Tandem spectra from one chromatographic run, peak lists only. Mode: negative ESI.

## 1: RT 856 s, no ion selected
407.0000/545
429.0000/545
445.0000/636
450.0000/454
519.5000/61
538.6000/182
668.3333/424
745.8536/999
773.2222/515
789.1818/303
806.8710/908
833.5789/272
863.8750/182

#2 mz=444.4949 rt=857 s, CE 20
300.9890/633
316.9548/371
319.0100/240
321.0000/556
324.8500/231
336.9602/249
340.9522/470
344.9823/411
356.9887/411
361.0283/240
364.9525/773
384.9429/958
404.9366/999
424.9321/841

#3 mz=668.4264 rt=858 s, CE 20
368.9407/386
376.9829/421
408.9962/537
420.9078/456
440.9645/380
464.9030/526
484.9074/532
504.9102/608
524.9473/689
528.8720/403
588.8779/672
608.8597/841
628.8896/800
648.8674/999

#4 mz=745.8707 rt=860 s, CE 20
255.2531/880
256.2571/491
281.2135/999
282.2700/203
372.0500/203
377.8937/457
473.8500/305
506.4000/356
557.9577/406
561.9625/271
585.9000/220
685.8087/254
705.8929/525
725.9053/457

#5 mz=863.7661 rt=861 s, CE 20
419.2214/515
443.8000/272
444.9250/363
459.9286/303
495.0214/303
502.9167/363
583.9000/908
594.9214/303
683.9000/303
697.9177/394
715.9000/545
723.9600/999
759.8125/303
823.7786/515

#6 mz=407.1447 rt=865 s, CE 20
283.0012/175
298.9930/182
300.9919/234
302.9792/196
306.9933/303
317.0370/175
318.9863/511
322.9982/263
326.9879/653
346.9766/977
361.0491/251
366.9604/999
386.9493/535
387.1675/826

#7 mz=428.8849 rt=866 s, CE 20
300.9442/164
302.9806/187
305.0159/393
309.0064/176
320.9470/169
322.9639/236
324.9911/305
328.9673/465
341.0130/268
344.9554/176
348.9839/463
368.9525/999
388.9527/821
408.9089/990

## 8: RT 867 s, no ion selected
535.5000/54
584.0000/108
745.4000/486
807.3684/405
833.1224/999

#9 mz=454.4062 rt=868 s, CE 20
302.9559/93
306.9765/102
311.0040/231
330.9894/150
374.9750/91
388.3069/176
393.9826/112
394.8937/181
407.2333/112
408.2361/999
413.9625/107
414.9709/212
434.0000/145
434.9293/203

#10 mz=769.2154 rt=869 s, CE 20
305.0804/910
328.9794/646
392.9350/617
401.1162/705
431.0000/705
432.9531/617
504.9067/749
523.0065/999
544.9932/955
584.9409/838
688.9052/793
708.9290/617
728.8228/617
748.9059/573

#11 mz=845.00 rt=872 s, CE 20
335.1458/758
382.9031/532
476.9591/644
560.8864/612
574.9227/532
581.0000/500
594.9867/580
596.8250/628
641.0174/999
642.9232/516
660.8346/660
704.9321/693
784.8200/564
824.8666/580

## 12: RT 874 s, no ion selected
418.5000/182
445.6000/212
491.0000/545
531.5000/61
744.8182/999
768.0000/363
833.0500/878

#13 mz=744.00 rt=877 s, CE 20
255.1682/295
281.2234/999
302.9559/281
319.0750/422
369.8591/225
372.0688/211
396.9500/225
405.9136/253
412.0423/436
480.1975/746
535.9562/267
563.8750/225
576.1000/422
623.8375/225

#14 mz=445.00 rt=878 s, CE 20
269.0500/233
301.0029/569
319.0083/202
321.0452/367
324.9955/450
338.9469/269
340.9446/357
345.0083/435
356.9589/461
358.9107/300
364.9676/792
384.9521/999
404.9218/916
424.9063/900

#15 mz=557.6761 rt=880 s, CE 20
334.0412/279
335.9431/231
347.9500/387
371.9375/292
389.0500/245
393.9125/299
417.9891/462
429.9365/333
438.0029/258
457.9040/251
477.8517/279
497.9122/700
517.9815/714
537.8946/999

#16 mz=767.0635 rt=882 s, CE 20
392.9325/438
434.9405/453
438.9477/469
460.9450/461
520.9327/453
540.9352/592
562.8861/500
606.9042/446
626.9045/492
666.9113/669
686.8773/607
706.9044/669
726.8976/814
746.8542/999

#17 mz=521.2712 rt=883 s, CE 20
316.9514/278
333.0080/286
336.9409/246
340.9885/282
356.9558/423
358.9552/363
376.9858/544
380.9570/238
396.9415/238
420.9367/302
440.9420/524
460.9782/999
480.9035/641
500.9174/854

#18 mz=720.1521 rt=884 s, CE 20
255.2941/683
360.1500/300
395.9000/550
401.9300/300
444.0938/449
473.9400/316
512.0357/550
539.9000/449
553.9143/466
555.9688/949
619.9706/366
659.9695/999
679.9893/449
700.0318/333

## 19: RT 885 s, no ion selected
439.5000/250
462.0000/250
716.5000/500
748.1667/406
773.5000/125
806.6800/999
833.6000/281

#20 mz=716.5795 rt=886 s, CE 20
255.2455/782
281.2509/999
373.0050/336
376.9325/619
387.0827/445
472.9034/347
492.9025/543
532.9059/608
548.8682/532
576.9474/662
592.9500/456
656.9462/391
676.8823/402
696.8900/836

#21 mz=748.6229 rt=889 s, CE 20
303.2578/680
452.8968/628
472.9439/556
500.8830/525
542.8900/515
564.9243/587
568.9417/670
588.9570/535
608.9529/494
648.8603/752
688.4231/999
688.9402/587
708.8953/783
728.8685/968

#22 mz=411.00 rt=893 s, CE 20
247.0125/163
267.0088/182
290.9917/138
305.0333/161
307.0128/361
311.0052/324
313.1315/132
322.9658/233
327.0470/153
330.9713/744
346.9885/205
350.9461/936
370.9666/853
390.9424/999

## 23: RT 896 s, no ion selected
833.5000/999

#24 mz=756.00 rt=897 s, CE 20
471.9569/738
518.0000/521
525.8909/753
531.8766/521
575.9614/724
587.9625/753
591.9143/652
611.9500/753
615.8650/521
635.9423/637
655.8611/680
695.9479/999
715.8444/608
735.8896/811

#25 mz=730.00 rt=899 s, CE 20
255.2073/333
407.9125/280
429.8972/293
474.0833/286
486.0447/260
492.2759/353
565.8571/646
569.9361/360
609.8730/373
629.8681/426
649.8739/293
669.8602/999
689.9791/573
709.8930/746

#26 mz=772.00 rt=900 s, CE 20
281.2552/999
283.3241/616
309.2917/466
368.0500/450
369.0000/549
406.9966/533
462.0931/633
483.8100/883
498.0000/500
507.9500/500
527.9900/899
591.9750/599
671.8344/516
691.9605/699

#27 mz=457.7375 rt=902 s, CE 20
211.2327/220
309.9857/373
312.0171/236
314.0336/361
331.9771/220
333.9936/578
337.9685/507
354.0465/373
357.9805/517
373.9739/294
377.9586/999
397.9540/957
417.9664/903
437.9143/913

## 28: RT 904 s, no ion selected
788.4000/999
833.5000/500

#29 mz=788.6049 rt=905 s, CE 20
384.9875/459
444.9040/688
501.0250/459
504.9316/500
515.9062/459
524.9375/567
544.8537/635
558.8671/891
580.9707/567
584.9645/999
708.8020/837
728.4154/500
748.8417/486
768.8395/513

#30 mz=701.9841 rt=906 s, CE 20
346.0344/297
354.0875/304
365.9543/282
389.9458/326
419.9794/304
517.9180/311
537.9476/355
577.9019/434
581.8605/326
601.9113/558
621.8778/500
641.9036/926
661.8770/290
681.9214/999

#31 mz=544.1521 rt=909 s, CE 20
302.9150/272
359.9181/390
379.9870/337
383.9387/315
395.9607/364
399.9668/556
404.0207/346
415.9553/289
423.9547/438
443.9493/622
463.9703/727
483.9345/999
503.9268/517
523.9234/828

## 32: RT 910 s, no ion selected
746.1667/999
794.0000/310
807.6364/172
833.5000/344

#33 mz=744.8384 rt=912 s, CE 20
255.2136/480
281.2159/999
415.0045/672
500.9737/365
518.8875/413
540.9441/442
580.8812/403
600.8956/480
604.8538/355
624.9500/461
644.8950/538
664.9838/375
684.9682/403
724.8000/355

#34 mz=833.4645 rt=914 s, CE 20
281.2250/390
282.2923/86
283.2000/111
309.2723/596
310.2420/240
413.1000/51
488.9286/43
508.2000/124
509.2475/373
513.8000/77
552.9300/77
669.9286/43
772.4500/90
773.4264/999

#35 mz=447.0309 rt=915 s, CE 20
302.9967/766
311.1923/366
317.0654/915
323.0426/500
340.9695/691
342.9710/941
346.9562/458
359.0614/699
362.9278/449
366.9760/708
386.9525/999
401.0694/541
406.9267/982
426.9406/782

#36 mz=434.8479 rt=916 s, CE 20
307.0141/458
309.0571/246
311.0066/379
315.0526/275
326.9833/192
328.9969/335
331.0164/357
334.9753/479
347.0212/268
354.9620/750
367.0775/273
374.9628/952
394.9644/846
414.9486/999

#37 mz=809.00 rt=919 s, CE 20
433.0385/365
495.0000/357
504.9517/428
544.9485/500
584.8953/634
604.9579/333
622.9424/491
628.9971/389
640.9143/333
644.8654/634
664.9952/373
708.9143/531
728.8276/563
768.8600/999

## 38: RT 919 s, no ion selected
591.6364/714
761.2857/428
807.2353/999
833.7143/856

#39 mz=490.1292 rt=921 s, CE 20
299.0450/255
306.0231/364
324.0450/453
341.9957/468
346.0453/526
363.9731/260
382.0364/234
385.9451/224
389.9948/302
401.9667/307
409.9442/541
429.9494/999
449.9747/791
469.9530/645

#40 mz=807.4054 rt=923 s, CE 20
255.2150/701
256.2733/266
283.2000/119
284.2500/110
301.0750/92
325.1375/73
425.9375/87
509.2543/243
528.8182/128
562.8519/82
602.8458/78
686.9214/92
747.3764/999
786.8000/124

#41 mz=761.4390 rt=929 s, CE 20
382.9913/26
387.2591/103
397.0341/31
400.9688/27
405.2308/447
405.7278/19
419.8625/25
441.0400/34
516.8782/28
536.9000/46
554.8557/29
661.8750/20
715.4600/999
716.0420/69

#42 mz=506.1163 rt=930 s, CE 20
297.9970/271
308.1033/271
322.0176/364
341.9696/400
355.9500/226
360.0844/275
361.9683/253
366.0038/400
381.9922/502
405.9099/586
425.9263/679
445.9050/999
465.9288/595
485.9306/742

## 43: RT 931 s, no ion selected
464.2857/333
491.5000/444
747.6000/666
806.5000/444
896.0000/444
957.0000/999

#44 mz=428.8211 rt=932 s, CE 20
265.0107/365
302.9886/328
304.9868/730
306.9262/252
309.0343/397
321.0439/483
324.9568/440
328.9819/918
340.9067/247
342.9917/258
348.9852/821
368.9521/939
388.9506/902
408.9660/999

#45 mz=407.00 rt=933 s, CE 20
255.0000/169
282.9667/151
300.9990/148
303.0336/344
307.0523/198
318.9808/382
322.9787/130
327.0211/531
339.0042/178
346.9673/999
361.0143/130
366.9687/902
386.9497/801
387.2273/583

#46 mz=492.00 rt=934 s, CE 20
307.9886/467
319.9773/254
325.9750/344
343.9268/508
346.0367/344
348.0017/516
367.8823/590
371.9261/573
385.9357/377
391.9133/434
411.9438/729
431.9783/917
451.9198/999
471.9180/917

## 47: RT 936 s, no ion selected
407.2857/300
435.0000/400
490.8182/999

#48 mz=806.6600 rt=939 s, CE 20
255.2600/551
283.2000/113
406.9125/124
496.8900/144
498.9167/103
508.2942/510
510.9250/124
522.8500/155
549.8000/108
562.8790/155
622.9678/93
746.4124/999
766.8167/98
786.8250/113

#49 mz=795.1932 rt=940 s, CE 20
311.1000/465
405.0643/500
424.9500/517
465.0222/637
466.9500/999
497.0031/603
567.0100/551
595.0000/534
595.8137/672
614.9818/500
634.9062/603
654.9000/500
714.8364/500
774.8391/982

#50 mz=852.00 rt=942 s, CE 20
308.0447/724
317.0321/536
340.1172/623
407.9750/608
507.9222/623
511.9470/782
541.9034/797
627.9044/840
647.9053/550
687.8700/565
691.8782/536
771.9206/709
791.8605/695
831.8557/999

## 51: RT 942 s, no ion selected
433.6000/222
833.0000/999

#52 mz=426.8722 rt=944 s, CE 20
299.1022/151
301.0098/250
302.9823/422
307.0089/209
318.8919/172
320.9531/307
323.0211/585
326.9782/393
338.9729/229
342.9702/356
346.9936/655
366.9800/815
386.9412/585
406.9245/999

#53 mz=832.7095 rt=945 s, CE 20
281.2556/293
283.3000/207
303.1000/134
309.2750/789
508.2264/196
530.8672/86
542.9562/110
564.9389/90
648.8469/76
688.8956/90
732.8200/86
771.4375/83
772.4158/999
812.9269/141

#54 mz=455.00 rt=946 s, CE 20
306.9283/916
310.9341/553
329.0136/500
331.0102/908
334.9765/553
346.9500/295
348.9580/439
367.0419/303
374.9264/999
387.0118/272
394.8931/605
409.2768/598
414.9094/779
434.9308/855

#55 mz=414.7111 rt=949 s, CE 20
250.9743/240
290.9554/175
306.9951/427
308.9511/326
311.0459/298
314.9898/335
326.9400/226
329.0064/266
331.0143/180
334.9883/999
346.9517/180
354.9687/991
374.9485/842
394.9185/839

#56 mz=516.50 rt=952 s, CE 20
349.0730/273
350.9526/446
352.9693/654
372.9494/663
376.9581/247
392.9426/389
396.9557/342
410.9268/339
412.9945/288
416.9507/648
436.9229/579
456.9049/722
476.9315/999
496.9223/672

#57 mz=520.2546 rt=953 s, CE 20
315.9398/402
335.9885/725
355.9453/615
376.0062/621
380.0210/390
391.9455/353
399.9680/524
415.9039/335
419.9656/822
439.9362/676
459.9564/999
474.2046/609
479.9240/810
499.8824/962

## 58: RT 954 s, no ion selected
449.5000/333
493.0000/999
584.5000/166

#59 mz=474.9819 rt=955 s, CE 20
319.0024/198
328.9905/222
331.0419/550
334.9500/252
346.9737/390
348.9963/206
350.9939/268
354.9552/311
366.9438/206
374.9669/577
394.9520/614
414.9440/812
434.9470/913
454.9063/999

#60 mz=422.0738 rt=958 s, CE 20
214.1000/74
250.0562/142
257.9778/117
292.0208/81
298.0120/170
316.0471/103
317.9977/177
321.9700/269
334.0250/170
336.0450/81
341.9750/513
362.0004/999
381.9133/627
401.9185/517

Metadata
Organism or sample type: Mus musculus
Mass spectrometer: ABI Sciex 5500 QTrap
Study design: Lipidomics of mouse embryonic lenses at E18.5 comparing Gpx4 knockout with wild type to test how GPX4 loss affects phospholipids and oxidized phospholipids. Four pooled lens samples per genotype were each acquired with three scan types.
Time: embryonic day 18.5
Method: precursor scan 283, negative mode, C18
Material: embryonic eye lens
Genotype: wild type
Sample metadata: chromatography: Reversed phase; Thermo Accucore C18 (100 x 4.6mm, 2um)
Dataset: Deficiency in glutathione peroxidase 4 (GPX4) results in abnormal lens development and newborn cataract
